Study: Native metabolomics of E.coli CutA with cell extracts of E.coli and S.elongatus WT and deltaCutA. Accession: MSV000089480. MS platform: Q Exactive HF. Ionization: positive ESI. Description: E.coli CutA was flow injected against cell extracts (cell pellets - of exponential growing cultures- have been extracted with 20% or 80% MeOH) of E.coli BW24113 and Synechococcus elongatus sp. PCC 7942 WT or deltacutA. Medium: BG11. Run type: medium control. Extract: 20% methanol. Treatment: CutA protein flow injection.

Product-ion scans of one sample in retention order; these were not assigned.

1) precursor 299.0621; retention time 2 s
57.9384  11; 73.0474  19; 84.9487  11; 91.0579  24; 135.8310  12; 232.2852  12; 268.9986  19; 283.0534  17
285.0278  100; 299.0619  51

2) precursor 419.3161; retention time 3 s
57.0707  51; 71.0863  93; 85.1018  59; 91.9614  4; 148.0584  4; 149.0236  100; 167.0343  4; 224.9427  5
289.1975  4; 406.8239  4

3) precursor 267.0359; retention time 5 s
63.0041  6; 73.0475  68; 81.0707  7; 91.0580  100; 114.0735  6; 211.0261  7; 221.1733  21; 227.0230  12
229.0017  29; 247.0101  8; 248.9904  7; 252.9844  24; 265.0225  14; 267.0350  16

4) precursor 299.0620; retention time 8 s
54.0495  13; 66.0803  11; 91.0579  18; 188.1727  12; 268.9958  57; 283.0483  14; 285.0296  100; 299.0620  46

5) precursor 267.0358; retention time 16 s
73.0476  59; 85.9253  5; 91.0580  100; 148.8699  6; 227.0224  7; 229.0020  33; 250.9642  6; 252.9837  19
265.0203  15; 267.0329  12

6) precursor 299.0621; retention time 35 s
71.0864  2; 123.1532  3; 281.0522  7; 283.0289  15; 285.0284  11; 299.0622  100

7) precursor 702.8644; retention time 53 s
90.9772  71; 158.9643  63; 226.9517  100; 294.9391  2; 362.9270  6

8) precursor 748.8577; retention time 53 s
90.9772  100; 158.9644  42; 191.0760  2; 204.9574  17; 218.0824  10; 226.9518  60; 272.9447  43; 340.9330  6
362.9237  2; 408.9192  4

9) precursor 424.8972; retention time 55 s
90.9773  100; 220.9349  48; 288.9220  12

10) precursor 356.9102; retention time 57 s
90.9772  100; 107.9669  4; 158.1031  3; 186.9120  14; 204.9221  3; 218.1851  6; 218.2104  16; 220.9350  47
288.9216  5; 303.3256  4; 340.2006  2

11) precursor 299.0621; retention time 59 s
91.0580  6; 123.9744  4; 130.8754  4; 154.9648  5; 214.0067  57; 225.2345  9; 266.9991  7; 281.0534  7
283.0301  18; 285.0291  9; 299.0620  100

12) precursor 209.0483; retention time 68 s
51.9535  60; 52.3419  63; 55.8526  54; 59.4595  65; 100.8201  66; 130.9368  59; 144.5968  56; 185.7566  64
186.7419  61; 209.0479  100

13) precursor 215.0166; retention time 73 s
55.0551  2; 70.0659  100; 72.0816  25; 74.0970  4; 86.0972  2; 116.0711  33; 169.0116  2; 215.0166  64

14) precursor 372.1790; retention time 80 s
91.0579  23; 154.1219  5; 172.1335  100; 224.8471  14

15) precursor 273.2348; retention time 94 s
57.0706  8; 74.0971  100; 200.1462  23; 220.7855  9; 220.8116  15; 233.7858  5

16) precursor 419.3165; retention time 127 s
57.0707  52; 71.0863  100; 85.1018  46; 89.9302  6; 149.0237  78; 210.2165  6; 224.8405  6; 303.3291  11
396.3354  5

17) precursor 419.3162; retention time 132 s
57.0707  56; 71.0863  100; 85.1018  54; 142.9765  6; 149.0237  84; 182.2073  6; 219.2240  35; 259.3085  7
303.3263  8; 363.9918  6

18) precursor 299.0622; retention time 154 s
220.2780  8; 266.9994  5; 281.0516  8; 283.0290  21; 285.0299  8; 299.0620  100

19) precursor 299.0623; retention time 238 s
91.0580  8; 266.9990  6; 283.0305  26; 285.0280  10; 299.0620  100

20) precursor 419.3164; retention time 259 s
57.0707  55; 71.0863  100; 85.1020  55; 149.0237  92; 276.1408  8; 301.1582  7; 414.1622  8

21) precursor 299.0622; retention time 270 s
134.9947  5; 268.9982  6; 281.0529  6; 283.0305  20; 285.0293  9; 299.0621  100

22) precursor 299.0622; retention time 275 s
91.0579  8; 107.0828  4; 187.1956  4; 219.2628  25; 267.0001  4; 281.0520  7; 283.0301  25; 285.0288  5
299.0621  100

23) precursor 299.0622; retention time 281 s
70.9305  6; 143.8864  5; 281.0501  7; 283.0310  23; 285.0293  9; 287.1617  5; 299.0617  100

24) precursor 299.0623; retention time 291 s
112.9276  5; 283.0316  18; 285.0286  7; 299.0622  100

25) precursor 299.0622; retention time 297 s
56.0295  4; 80.0451  5; 95.0262  4; 225.0246  8; 244.1712  4; 251.9227  4; 263.2287  5; 266.9988  6
281.0510  8; 283.0295  19; 283.8141  4; 285.0272  8; 299.0621  100

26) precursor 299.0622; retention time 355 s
266.9991  6; 281.0514  8; 283.0298  24; 285.0275  9; 299.0618  100

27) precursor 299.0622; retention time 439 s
52.9360  5; 60.0476  6; 213.1961  6; 220.2717  26; 281.0510  10; 283.0307  16; 285.0276  8; 299.0622  100

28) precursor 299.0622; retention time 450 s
64.0050  6; 120.9033  6; 220.2790  34; 266.9991  9; 283.0310  23; 285.0284  7; 292.0729  7; 299.0622  100

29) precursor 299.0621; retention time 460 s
220.2678  13; 273.6970  7; 283.0300  20; 299.0620  100

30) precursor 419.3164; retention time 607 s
54.9724  6; 57.0707  44; 71.0863  100; 84.0358  5; 85.1018  48; 116.8787  7; 149.0237  87; 149.0874  6
176.1152  6; 196.2346  6; 198.1640  6; 303.3181  7

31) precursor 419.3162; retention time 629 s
57.0707  42; 71.0862  100; 85.1020  44; 92.0192  5; 149.0237  79; 189.0310  22; 222.1129  11; 222.1379  10
245.0942  13; 297.7628  5; 401.3641  5

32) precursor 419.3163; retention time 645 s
57.0707  51; 71.0863  100; 85.1019  39; 149.0237  86; 222.1378  11; 291.7388  7

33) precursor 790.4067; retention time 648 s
57.0706  4; 71.0499  5; 83.0498  10; 101.0603  5; 175.0158  35; 227.0474  3; 231.0785  9; 275.0681  13
331.1309  100; 387.1933  59

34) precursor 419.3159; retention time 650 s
57.0707  60; 71.0862  100; 85.1020  46; 149.0237  99; 161.0438  6; 303.3244  11

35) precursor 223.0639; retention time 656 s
91.0583  24; 218.1397  100; 218.7310  11; 223.0638  29

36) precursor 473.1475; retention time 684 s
175.0159  6; 205.0236  9; 224.8315  7; 224.8511  5; 230.0738  4; 266.9821  6; 331.1321  20; 338.0484  4
361.6779  4; 409.1763  37; 417.0855  22; 473.1465  100

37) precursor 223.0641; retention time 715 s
57.0707  24; 63.9793  19; 91.0581  29; 149.0238  100; 223.0647  50

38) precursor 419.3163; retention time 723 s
57.0707  52; 71.0863  100; 85.1019  44; 112.9458  5; 149.0237  86; 200.0240  7

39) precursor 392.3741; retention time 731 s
57.0186  5; 57.0706  8; 74.0971  100; 84.9468  5; 303.3294  11

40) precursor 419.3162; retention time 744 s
57.0707  64; 71.0863  97; 85.1020  47; 99.0347  6; 127.9274  6; 149.0238  100; 191.9097  6; 269.8478  5
303.3182  16

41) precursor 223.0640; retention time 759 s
52.8102  15; 56.1682  16; 61.8307  14; 64.1286  17; 82.2461  14; 91.0578  22; 218.3981  100; 218.4239  32
223.0640  57

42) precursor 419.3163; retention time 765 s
57.0707  49; 71.0863  100; 85.1017  47; 149.0238  90; 300.9721  6; 341.7764  7

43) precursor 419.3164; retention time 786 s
57.0707  51; 71.0863  100; 85.1019  47; 149.0238  84; 303.3443  7; 304.8024  5; 383.7532  6

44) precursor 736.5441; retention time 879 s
57.0708  14; 74.0972  100; 303.3190  10; 439.2045  6; 495.2632  11; 551.3288  8; 607.3862  5; 650.7879  4

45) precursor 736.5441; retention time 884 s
57.0706  14; 74.0971  100; 303.3315  3; 327.0777  2; 383.1389  3; 439.2057  8; 495.2676  11; 551.3304  8
607.3886  3

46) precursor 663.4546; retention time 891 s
55.0283  4; 57.0707  21; 251.0482  3; 303.3355  2; 327.0784  38; 383.1413  47; 439.2037  58; 495.2665  100
551.3293  40; 607.3909  9

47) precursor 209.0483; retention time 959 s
61.0300  47; 66.0426  60; 93.0697  52; 105.8983  56; 209.0486  100

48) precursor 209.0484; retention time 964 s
81.0160  31; 111.0662  30; 125.0828  100; 168.8806  27; 209.0484  86

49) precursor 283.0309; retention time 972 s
62.9055  4; 73.0475  44; 75.0442  13; 77.9868  5; 91.0579  58; 93.0544  17; 93.0602  4; 227.0404  7
266.9951  11; 267.0223  9; 268.9776  100; 269.0003  67

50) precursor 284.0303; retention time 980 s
91.0579  21; 140.0296  17; 269.9791  100; 270.0031  30

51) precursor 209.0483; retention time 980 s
50.9043  15; 91.0585  16; 125.0825  100; 209.0480  35

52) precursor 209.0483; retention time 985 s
51.8807  14; 57.3927  16; 61.2560  16; 125.0823  100; 209.0478  66

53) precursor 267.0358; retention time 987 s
60.9345  9; 73.0475  52; 91.0579  100; 217.9378  10; 224.8345  21; 229.0015  30; 245.7851  11; 252.9826  29
265.0233  14; 267.0322  15

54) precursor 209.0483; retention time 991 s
125.0822  100; 167.0575  16; 167.0924  16; 198.8103  16; 209.0485  38

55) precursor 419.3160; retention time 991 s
57.0706  51; 71.0863  100; 72.9881  4; 85.1019  47; 149.0237  89; 288.1260  4; 314.8159  4

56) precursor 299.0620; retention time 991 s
53.9579  12; 91.0576  25; 268.9966  27; 285.0278  100; 299.0618  65

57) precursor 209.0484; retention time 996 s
64.0455  28; 78.9162  30; 125.0826  100; 209.0479  80

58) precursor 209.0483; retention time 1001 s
124.9225  23; 125.0822  100; 158.0366  26; 203.9284  21; 209.0479  75

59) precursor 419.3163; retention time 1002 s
57.0707  54; 71.0863  100; 85.1019  44; 139.9546  5; 145.9686  4; 149.0237  84; 224.8435  11

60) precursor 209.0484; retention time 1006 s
51.9817  34; 125.0824  86; 207.0332  45; 209.0490  100

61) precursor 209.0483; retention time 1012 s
87.9619  52; 93.0706  55; 123.0559  61; 125.0824  100; 177.9861  56; 209.0472  73

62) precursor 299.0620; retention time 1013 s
73.0473  18; 91.0578  17; 133.0347  13; 147.1918  13; 202.8774  14; 268.9974  24; 285.0280  89; 299.0620  100

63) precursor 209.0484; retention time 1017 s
119.0862  48; 203.9387  63; 209.0488  100

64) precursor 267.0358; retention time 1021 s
73.0476  70; 91.0580  100; 171.1182  12; 172.9666  10; 224.8363  29; 225.0419  14; 227.0221  15; 228.9999  22
252.9843  14; 265.0193  18; 267.0322  16

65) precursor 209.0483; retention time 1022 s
93.9306  12; 125.0824  100; 128.8665  12; 167.0923  19; 209.0475  29

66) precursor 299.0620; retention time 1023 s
222.1364  56; 268.9966  28; 271.7804  17; 285.0290  100; 299.0618  91

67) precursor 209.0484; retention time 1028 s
125.0825  100; 167.0923  19; 209.0483  50

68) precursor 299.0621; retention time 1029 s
73.0478  19; 91.0581  32; 222.1225  30; 253.8582  16; 268.9984  32; 285.0291  100; 287.1385  17; 299.0624  77

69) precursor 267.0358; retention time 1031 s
73.0475  57; 91.0580  100; 99.0843  6; 227.0222  8; 229.0021  25; 252.9840  17; 265.0213  12; 267.0330  10

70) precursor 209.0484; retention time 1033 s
55.0486  30; 72.0688  24; 125.0825  79; 209.0478  100

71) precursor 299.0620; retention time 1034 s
73.0121  12; 91.0577  26; 268.9958  26; 285.0287  100; 299.0605  42

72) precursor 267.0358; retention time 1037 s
56.9987  6; 67.0607  6; 73.0476  66; 91.0580  100; 222.9764  18; 222.9992  9; 226.7431  8; 227.0225  7
229.0022  30; 247.0121  11; 252.9833  20; 265.0217  15; 267.0321  13

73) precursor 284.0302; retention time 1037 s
73.0474  31; 91.0576  34; 93.0547  19; 105.8900  18; 136.0006  14; 269.9774  100; 270.0003  72

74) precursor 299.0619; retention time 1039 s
91.0579  28; 268.9966  27; 283.0491  15; 285.0283  100; 299.0645  47
